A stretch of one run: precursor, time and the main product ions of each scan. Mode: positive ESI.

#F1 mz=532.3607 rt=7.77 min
**major [> 15 %]** 532.361
**minor [≤ 15 %]** 142.959, 149.101, 195.107, 223.094, 251.120, 278.148, 279.163, 299.282, 322.392, 447.298, 465.363, 489.391, 529.390

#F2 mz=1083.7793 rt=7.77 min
**major [> 15 %]** 1083.780
**minor [≤ 15 %]** 205.051, 215.118, 331.184, 443.336, 575.406, 589.405, 605.232, 605.408, 697.468, 1039.715, 1079.794, 1080.574, 1081.752

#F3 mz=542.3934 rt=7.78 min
**major [> 15 %]** 173.153, 174.151, 211.136, 231.197, 255.151, 301.179, 311.217, 313.178, 317.169, 387.274, 510.351, 539.405, 540.336, 540.391

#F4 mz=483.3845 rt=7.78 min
**major [> 15 %]** 204.118, 481.357, 483.378
**minor [≤ 15 %]** 128.995, 162.101, 170.883, 307.208, 324.072, 411.296, 439.351, 442.315, 449.330, 452.062, 481.160

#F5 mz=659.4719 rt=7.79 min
**major [> 15 %]** 269.148, 405.226, 657.400, 657.460, 659.470
**minor [≤ 15 %]** 223.145, 307.192, 317.167, 365.352, 407.242, 417.226, 599.434, 656.462, 656.496

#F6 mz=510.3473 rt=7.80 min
**major [> 15 %]** 510.348
**minor [≤ 15 %]** 158.967, 165.097, 180.113, 335.254, 397.299, 413.291, 443.308, 467.350, 468.350, 489.057, 491.382, 507.363, 508.365

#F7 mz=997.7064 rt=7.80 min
**major [> 15 %]** 997.704
**minor [≤ 15 %]** 234.118, 241.107, 279.155, 520.372, 531.369, 533.377, 535.382, 535.397, 609.399, 734.622, 993.660, 995.622, 995.704

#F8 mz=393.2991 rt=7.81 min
**major [> 15 %]** 149.024, 150.027
**minor [≤ 15 %]** 60.945, 77.897, 94.011, 121.027, 122.032, 184.894, 347.213, 377.160

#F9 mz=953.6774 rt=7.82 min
**major [> 15 %]** 233.116, 489.354, 953.679
**minor [≤ 15 %]** 231.103, 234.119, 477.355, 478.359, 483.362, 483.376, 490.359, 491.360, 613.410, 950.638, 951.639

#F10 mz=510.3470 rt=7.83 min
**major [> 15 %]** 467.345, 510.345
**minor [≤ 15 %]** 123.043, 148.078, 166.087, 290.113, 395.303, 429.297, 443.308, 446.259, 463.369, 507.365, 508.371, 508.416

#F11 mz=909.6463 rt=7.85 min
**major [> 15 %]** 909.646
**minor [≤ 15 %]** 191.105, 226.953, 235.128, 251.131, 307.158, 319.188, 433.215, 572.379, 573.343, 613.409, 626.386, 837.553, 907.624

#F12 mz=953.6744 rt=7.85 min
**major [> 15 %]** 233.114, 477.353, 489.353, 491.371, 953.679
**minor [≤ 15 %]** 234.121, 478.351, 483.382, 489.405, 490.361, 499.361, 563.388, 629.402, 950.605

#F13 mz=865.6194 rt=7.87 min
**major [> 15 %]** 865.617
**minor [≤ 15 %]** 400.298, 447.273, 465.278, 473.356, 510.304, 593.362, 613.390, 832.220, 861.597, 862.524, 863.070, 863.567, 863.634

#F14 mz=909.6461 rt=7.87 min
**major [> 15 %]** 909.647
**minor [≤ 15 %]** 197.970, 226.948, 233.115, 343.220, 455.308, 512.301, 515.377, 875.041, 905.518, 905.608, 906.630, 907.621, 907.676

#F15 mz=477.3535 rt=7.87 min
**major [> 15 %]** 477.353
**minor [≤ 15 %]** 117.068, 159.118, 233.114, 233.155, 247.136, 267.157, 313.198, 339.158, 398.344, 439.340, 474.407, 475.378, 475.388

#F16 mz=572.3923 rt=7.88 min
**major [> 15 %]** 248.120, 267.144, 275.205, 288.116, 288.143, 305.063, 315.158, 317.171, 319.176, 344.226, 400.253, 513.409, 570.294, 570.433

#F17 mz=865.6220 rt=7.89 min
**major [> 15 %]** 865.621
**minor [≤ 15 %]** 226.944, 289.154, 375.176, 377.193, 477.363, 511.337, 587.389, 617.471, 659.440, 861.605, 862.600, 863.580, 863.701

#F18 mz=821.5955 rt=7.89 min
**major [> 15 %]** 821.596
**minor [≤ 15 %]** 139.114, 220.136, 476.129, 477.349, 522.347, 545.339, 579.345, 760.711, 786.494, 801.719, 817.536, 818.556, 819.578

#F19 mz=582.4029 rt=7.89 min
**major [> 15 %]** 582.403
**minor [≤ 15 %]** 100.898, 136.093, 205.198, 233.150, 343.217, 515.367, 516.385, 521.395, 547.397, 554.157, 579.415, 580.389, 580.426

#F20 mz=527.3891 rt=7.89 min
**major [> 15 %]** 527.392
**minor [≤ 15 %]** 93.076, 163.145, 255.057, 283.271, 313.276, 411.351, 452.822, 469.394, 492.438, 524.412, 524.869, 524.913, 525.354

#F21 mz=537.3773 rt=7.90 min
**major [> 15 %]** 225.110, 281.137, 469.312, 534.389, 535.397, 537.381
**minor [≤ 15 %]** 113.056, 125.095, 167.108, 282.267, 285.245, 335.347, 405.315, 469.339

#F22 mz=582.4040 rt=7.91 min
**major [> 15 %]** 582.405
**minor [≤ 15 %]** 445.304, 496.361, 515.374, 517.386, 521.401, 579.424, 580.419

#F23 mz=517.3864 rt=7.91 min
**major [> 15 %]** 261.147, 262.151, 517.386
**minor [≤ 15 %]** 233.116

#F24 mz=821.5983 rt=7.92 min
**major [> 15 %]** 821.596
**minor [≤ 15 %]** 259.174, 307.187, 351.218, 394.224, 395.212, 445.308, 563.361, 565.382, 762.501, 801.602, 818.566, 819.502, 819.574

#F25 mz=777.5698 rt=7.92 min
**major [> 15 %]** 777.571
**minor [≤ 15 %]** 267.154, 309.260, 337.102, 389.339, 485.278, 517.283, 519.286, 520.291, 618.439, 773.575, 774.059, 774.544, 775.545

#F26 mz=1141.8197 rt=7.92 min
**major [> 15 %]** 1141.815
**minor [≤ 15 %]** 171.062, 287.162, 478.363, 543.293, 563.380, 563.423, 589.405, 590.397, 597.356, 1134.482, 1137.742, 1139.795, 1139.887

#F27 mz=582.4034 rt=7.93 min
**major [> 15 %]** 582.404
**minor [≤ 15 %]** 579.424

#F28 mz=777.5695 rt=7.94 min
**major [> 15 %]** 777.568
**minor [≤ 15 %]** 171.098, 212.103, 262.143, 288.174, 475.281, 519.295, 566.394, 680.444, 725.811, 759.504, 773.541, 774.514, 775.531

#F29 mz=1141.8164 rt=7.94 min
**major [> 15 %]** 1141.817
**minor [≤ 15 %]** 56.026, 123.035, 226.953, 335.186, 392.232, 405.295, 517.373, 584.299, 587.405, 645.452, 1138.746, 1139.792, 1139.924

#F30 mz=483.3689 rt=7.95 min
**major [> 15 %]** 480.379, 483.366
**minor [≤ 15 %]** 97.097, 107.032, 151.073, 191.060, 209.110, 231.091, 231.133, 326.696, 346.212, 441.306, 481.374, 481.426

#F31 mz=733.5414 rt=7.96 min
**major [> 15 %]** 733.542
**minor [≤ 15 %]** 177.089, 183.099, 249.109, 305.133, 374.239, 429.232, 449.260, 477.365, 487.981, 595.366, 730.490, 730.531, 731.519

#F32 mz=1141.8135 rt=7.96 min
**major [> 15 %]** 1141.814
**minor [≤ 15 %]** 401.941, 487.467, 494.167, 533.640, 560.644, 561.375, 583.398, 602.393, 615.438, 617.459, 673.441, 814.565, 1139.786

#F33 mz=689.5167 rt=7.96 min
**major [> 15 %]** 689.514
**minor [≤ 15 %]** 121.064, 159.116, 193.074, 331.156, 361.228, 363.198, 389.206, 405.210, 433.230, 436.264, 493.353, 589.398, 687.496

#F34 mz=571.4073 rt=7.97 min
**major [> 15 %]** 115.109, 173.152, 185.134, 191.026, 315.164, 316.166, 317.169, 317.211, 319.183, 413.301, 568.380, 568.420, 569.406, 571.405

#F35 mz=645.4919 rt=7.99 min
**major [> 15 %]** 645.491
**minor [≤ 15 %]** 275.167, 347.212, 361.203, 363.217, 379.127, 391.219, 391.247, 401.298, 403.232, 443.307, 559.389, 642.899, 643.474

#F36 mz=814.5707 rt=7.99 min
**major [> 15 %]** 814.571
**minor [≤ 15 %]** 365.128, 393.174, 508.397, 533.375, 543.415, 630.431, 677.415, 757.509, 769.506, 799.452, 810.549, 811.555, 812.608

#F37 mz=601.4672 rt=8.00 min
**major [> 15 %]** 601.467
**minor [≤ 15 %]** 187.115, 213.049, 261.148, 323.167, 333.178, 342.976, 345.206, 346.205, 399.756, 418.213, 533.377, 544.870, 599.439

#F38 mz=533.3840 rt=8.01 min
**major [> 15 %]** 533.384
**minor [≤ 15 %]** 108.130, 125.062, 181.120, 212.008, 223.145, 245.016, 249.113, 250.113, 251.166, 277.143, 279.159, 531.397, 531.882

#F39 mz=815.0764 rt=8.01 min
**major [> 15 %]** 813.554, 815.075
**minor [≤ 15 %]** 335.192, 365.139, 366.138, 430.394, 473.315, 475.385, 533.401, 786.541, 811.483, 811.567, 811.579, 812.567

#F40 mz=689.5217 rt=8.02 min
**major [> 15 %]** 361.238, 686.495, 687.468, 689.518
**minor [≤ 15 %]** 267.125, 379.214, 415.201, 431.250, 435.253, 647.447, 685.489, 686.962, 687.561, 687.580

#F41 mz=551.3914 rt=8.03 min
**major [> 15 %]** 551.392
**minor [≤ 15 %]** 169.047, 239.127, 240.126, 241.137, 265.960, 295.150, 313.278, 407.159, 484.361, 503.840, 548.405, 548.420, 549.418

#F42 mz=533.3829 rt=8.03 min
**major [> 15 %]** 533.381
**minor [≤ 15 %]** 147.080, 154.100, 235.104, 275.136, 275.173, 276.128, 279.166, 305.171, 337.199, 449.292, 465.359, 531.373, 531.401

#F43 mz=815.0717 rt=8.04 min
**major [> 15 %]** 815.073
**minor [≤ 15 %]** 245.161, 265.146, 330.272, 563.417, 598.429, 701.493, 786.530, 811.543, 811.581, 812.491, 812.626, 813.030, 813.570

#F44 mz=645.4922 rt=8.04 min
**major [> 15 %]** 387.200, 611.406, 642.475, 643.458, 645.490
**minor [≤ 15 %]** 265.151, 317.174, 345.209, 347.215, 361.235, 363.217, 391.240, 401.230, 629.403

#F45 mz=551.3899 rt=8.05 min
**major [> 15 %]** 239.125, 551.390
**minor [≤ 15 %]** 240.120, 293.166, 295.154, 313.272, 314.276, 329.217, 428.006, 491.268, 548.392, 548.457, 549.366, 549.417

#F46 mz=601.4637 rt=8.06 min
**major [> 15 %]** 599.444, 601.461
**minor [≤ 15 %]** 105.066, 185.133, 319.155, 343.196, 344.192, 345.201, 445.333, 501.783, 567.373, 570.342, 598.440, 599.354

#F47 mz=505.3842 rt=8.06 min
**major [> 15 %]** 172.967, 233.116, 234.129, 249.141, 250.144, 503.377, 505.385
**minor [≤ 15 %]** 128.981, 149.963, 195.099, 235.135, 251.137, 405.308, 471.311

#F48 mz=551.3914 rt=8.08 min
**major [> 15 %]** 239.126, 313.276, 551.388
**minor [≤ 15 %]** 130.127, 156.083, 189.000, 240.124, 258.160, 259.132, 287.136, 290.943, 295.149, 548.402, 549.401

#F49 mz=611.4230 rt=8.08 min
**major [> 15 %]** 611.423
**minor [≤ 15 %]** 169.093, 265.166, 388.354, 399.290, 497.380, 513.364, 541.391, 604.422, 608.458, 608.753, 609.079, 609.422, 609.750

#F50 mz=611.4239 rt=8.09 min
**major [> 15 %]** 611.424
**minor [≤ 15 %]** 134.069, 331.151, 357.204, 359.219, 495.349, 497.359, 608.405, 608.453, 608.751, 609.087, 609.426, 609.599, 609.751

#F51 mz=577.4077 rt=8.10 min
**major [> 15 %]** 319.184, 574.423, 575.321, 575.429, 577.407
**minor [≤ 15 %]** 233.120, 239.125, 275.170, 279.159, 295.155, 312.250, 318.179, 537.383, 575.494

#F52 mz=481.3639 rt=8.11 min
**major [> 15 %]** 441.301, 481.363
**minor [≤ 15 %]** 157.039, 191.112, 219.968, 221.123, 245.162, 344.250, 384.286, 386.777, 438.341, 478.354, 479.311, 479.368

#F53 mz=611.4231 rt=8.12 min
**major [> 15 %]** 611.423
**minor [≤ 15 %]** 608.749, 609.088, 609.424, 609.757, 609.923

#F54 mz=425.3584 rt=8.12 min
**major [> 15 %]** 425.355
**minor [≤ 15 %]** 119.084, 121.100, 131.091, 135.119, 146.841, 157.098, 159.116, 161.096, 173.134, 175.109, 197.128, 393.357, 411.367

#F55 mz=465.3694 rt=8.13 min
**major [> 15 %]** 465.370
**minor [≤ 15 %]** 105.064, 129.993, 169.095, 177.002, 207.134, 213.091, 261.107, 285.181, 300.051, 349.166, 417.292, 425.324, 463.290

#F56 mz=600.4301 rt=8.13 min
**major [> 15 %]** 173.154, 185.141, 317.170, 319.155, 333.207, 343.184, 343.224, 344.231, 345.201, 369.264, 445.308, 597.387, 597.435, 598.439

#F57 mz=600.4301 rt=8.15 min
**major [> 15 %]** 173.154, 243.171, 289.231, 311.217, 317.173, 343.222, 345.202, 429.277, 485.348, 487.325, 535.391, 597.446, 598.436, 600.436

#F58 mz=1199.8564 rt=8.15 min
**major [> 15 %]** 1199.855
**minor [≤ 15 %]** 184.073, 266.017, 266.955, 336.202, 363.929, 430.914, 499.313, 581.034, 591.414, 653.422, 718.515, 1197.706, 1197.835

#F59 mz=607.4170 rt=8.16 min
**major [> 15 %]** 495.288, 604.419, 605.445, 607.414
**minor [≤ 15 %]** 213.109, 228.126, 255.178, 273.166, 355.181, 369.259, 427.305, 558.005, 600.024, 602.882

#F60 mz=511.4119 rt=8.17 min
**major [> 15 %]** 511.408
**minor [≤ 15 %]** 145.102, 191.027, 205.016, 238.090, 266.076, 272.173, 283.261, 336.966, 368.115, 406.790, 434.246, 465.361, 508.340

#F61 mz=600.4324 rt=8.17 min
**major [> 15 %]** 173.155, 214.154, 231.193, 261.150, 311.218, 317.171, 343.219, 345.202, 346.205, 371.236, 387.272, 597.423, 598.449, 600.437

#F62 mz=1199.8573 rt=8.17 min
**major [> 15 %]** 1199.858
**minor [≤ 15 %]** 100.096, 265.963, 304.977, 339.038, 450.776, 527.669, 537.286, 583.473, 606.466, 615.556, 745.510, 1197.789, 1197.832

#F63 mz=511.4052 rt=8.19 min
**major [> 15 %]** 471.387, 511.403
**minor [≤ 15 %]** 119.082, 137.121, 173.159, 217.129, 261.141, 285.182, 323.696, 343.178, 357.261, 417.306, 425.256, 495.414

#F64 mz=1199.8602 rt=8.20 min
**major [> 15 %]** 1199.857
**minor [≤ 15 %]** 179.028, 190.056, 291.164, 310.948, 340.223, 347.224, 357.285, 445.234, 456.835, 494.269, 645.437, 754.506, 1197.792

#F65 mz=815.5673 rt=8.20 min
**major [> 15 %]** 815.569
**minor [≤ 15 %]** 365.133, 401.208, 431.297, 471.350, 505.383, 574.419, 699.508, 703.540, 759.543, 811.579, 812.574, 813.558, 813.741

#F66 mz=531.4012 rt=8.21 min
**major [> 15 %]** 261.142, 275.162, 276.164, 531.397
**minor [≤ 15 %]** 103.135, 158.965, 210.162, 242.981, 249.148, 262.148, 277.166, 291.190, 366.138, 368.333

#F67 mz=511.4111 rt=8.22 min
**major [> 15 %]** 231.099, 511.405
**minor [≤ 15 %]** 169.083, 186.824, 211.039, 214.185, 235.141, 273.343, 299.205, 443.308, 465.383, 472.414, 509.425, 509.610

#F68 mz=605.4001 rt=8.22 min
**major [> 15 %]** 56.054, 160.119, 225.075, 226.946, 267.172, 319.171, 321.161, 348.208, 349.196, 361.185, 433.258, 536.383, 603.431, 603.498

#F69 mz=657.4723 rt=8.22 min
**major [> 15 %]** 211.095, 399.215, 401.231, 402.233, 403.228, 655.462, 655.547, 657.477
**minor [≤ 15 %]** 261.152, 300.166, 375.214, 400.225, 404.247, 405.230

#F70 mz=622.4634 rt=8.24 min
**major [> 15 %]** 619.455, 619.496, 622.463
**minor [≤ 15 %]** 99.078, 156.080, 235.126, 271.121, 331.237, 335.175, 451.283, 586.416, 618.480, 619.875, 620.461

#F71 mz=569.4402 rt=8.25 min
**major [> 15 %]** 317.172, 567.421, 569.437
**minor [≤ 15 %]** 91.055, 158.962, 226.955, 300.738, 315.158, 316.163, 318.176, 567.908

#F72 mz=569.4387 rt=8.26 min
**major [> 15 %]** 315.157, 317.172, 569.436
**minor [≤ 15 %]** 125.102, 173.114, 191.008, 249.106, 287.114, 313.198, 319.189, 338.947, 343.224, 459.319, 567.419

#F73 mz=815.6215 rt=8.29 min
**major [> 15 %]** 815.617
**minor [≤ 15 %]** 233.115, 321.160, 389.247, 473.362, 559.344, 701.510, 730.695, 745.536, 780.350, 811.569, 811.611, 812.602, 813.565

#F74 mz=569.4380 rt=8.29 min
**major [> 15 %]** 313.199, 314.214, 317.168, 567.418, 569.438
**minor [≤ 15 %]** 125.153, 218.117, 300.166, 315.081, 315.147, 318.176, 344.224, 453.340, 503.362

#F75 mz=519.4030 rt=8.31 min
**major [> 15 %]** 233.116, 234.123, 235.130, 236.131, 517.387, 519.406
**minor [≤ 15 %]** 105.069, 116.862, 132.877, 195.067, 215.217, 249.149, 251.048, 363.147

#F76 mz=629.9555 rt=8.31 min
**major [> 15 %]** 115.113, 173.153, 185.135, 214.161, 255.156, 301.180, 345.203, 347.217, 370.256, 375.226, 413.305, 429.278, 565.408, 627.455

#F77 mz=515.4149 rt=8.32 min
**major [> 15 %]** 233.116, 235.134
**minor [≤ 15 %]** 115.016, 119.080, 125.920, 234.116, 234.962, 249.148, 259.162, 286.073, 291.191, 321.247, 401.172, 513.401

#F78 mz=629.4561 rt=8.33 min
**major [> 15 %]** 173.153, 185.132, 214.152, 231.196, 345.203, 346.207, 347.210, 359.209, 487.325, 491.377, 608.755, 626.436, 626.476, 627.460

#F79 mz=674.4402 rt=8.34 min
**major [> 15 %]** 417.224, 640.443, 640.948, 641.449, 641.956, 671.500, 672.498
**minor [≤ 15 %]** 217.118, 226.954, 317.177, 391.245, 418.230, 537.385, 603.460

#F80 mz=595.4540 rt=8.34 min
**major [> 15 %]** 317.179, 343.226, 592.464, 593.426, 595.456
**minor [≤ 15 %]** 171.947, 184.899, 313.199, 315.162, 339.204, 341.164, 341.204, 366.134, 500.427

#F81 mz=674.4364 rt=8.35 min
**major [> 15 %]** 640.443, 640.944, 641.447, 671.506
**minor [≤ 15 %]** 226.950, 347.213, 393.266, 417.221, 419.236, 537.394, 639.441, 641.949, 642.458, 672.506

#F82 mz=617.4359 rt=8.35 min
**major [> 15 %]** 333.166, 615.450, 617.438
**minor [≤ 15 %]** 167.102, 240.957, 251.134, 305.171, 331.148, 359.223, 362.194, 483.348, 527.401, 603.913, 614.446

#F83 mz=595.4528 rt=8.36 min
**major [> 15 %]** 102.089, 158.955, 246.080, 313.151, 313.198, 341.205, 343.221, 344.223, 458.322, 539.409, 592.445, 592.491, 593.434, 595.458

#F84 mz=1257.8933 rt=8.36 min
**major [> 15 %]** 1257.895
**minor [≤ 15 %]** 346.981, 362.921, 368.171, 389.864, 436.344, 543.344, 570.404, 577.392, 660.451, 663.463, 727.536, 786.431, 900.500

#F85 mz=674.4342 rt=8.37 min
**major [> 15 %]** 640.445, 640.944, 641.445, 671.499
**minor [≤ 15 %]** 265.963, 317.168, 347.220, 417.222, 639.441, 641.946, 642.443, 672.455, 672.506

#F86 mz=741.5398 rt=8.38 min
**major [> 15 %]** 265.963, 290.168, 485.284, 487.313, 501.358, 739.516, 739.551, 741.538
**minor [≤ 15 %]** 459.264, 461.258, 486.302, 489.275, 497.357, 737.490

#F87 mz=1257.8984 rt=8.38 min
**major [> 15 %]** 1257.895
**minor [≤ 15 %]** 198.093, 278.189, 368.109, 377.033, 451.260, 558.404, 618.274, 621.978, 656.117, 676.857, 677.462, 721.293, 948.286

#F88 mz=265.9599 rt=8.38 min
**major [> 15 %]** 113.013, 123.992, 127.071, 138.881, 203.166, 207.087, 219.846, 235.762, 239.166, 249.138, 250.139, 263.148, 264.148, 264.200

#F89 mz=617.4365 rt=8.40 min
**major [> 15 %]** 615.460, 617.435
**minor [≤ 15 %]** 189.088, 289.126, 303.197, 333.173, 334.160, 335.189, 361.231, 363.219, 511.944, 614.427, 614.937, 615.424

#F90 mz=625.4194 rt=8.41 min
**major [> 15 %]** 117.088, 173.153, 216.931, 243.168, 559.423, 622.468, 623.464, 623.913, 625.418
**minor [≤ 15 %]** 129.990, 301.144, 345.236, 485.324, 541.394

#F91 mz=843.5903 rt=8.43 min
**major [> 15 %]** 727.480, 840.586, 841.579, 843.589
**minor [≤ 15 %]** 305.171, 527.371, 631.489, 641.462, 773.515, 792.148, 808.094, 829.488, 839.581, 840.676

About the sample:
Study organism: Homo sapiens
Instrument: maXis
Study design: Swab samples were collected from a laptop surface and analysed by LC-MS/MS to profile surface chemistry.
Preparation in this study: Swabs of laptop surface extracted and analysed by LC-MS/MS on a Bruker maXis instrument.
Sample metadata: setting: laptop surface; material: laptop surface swab
Data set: laptop v3
Accession: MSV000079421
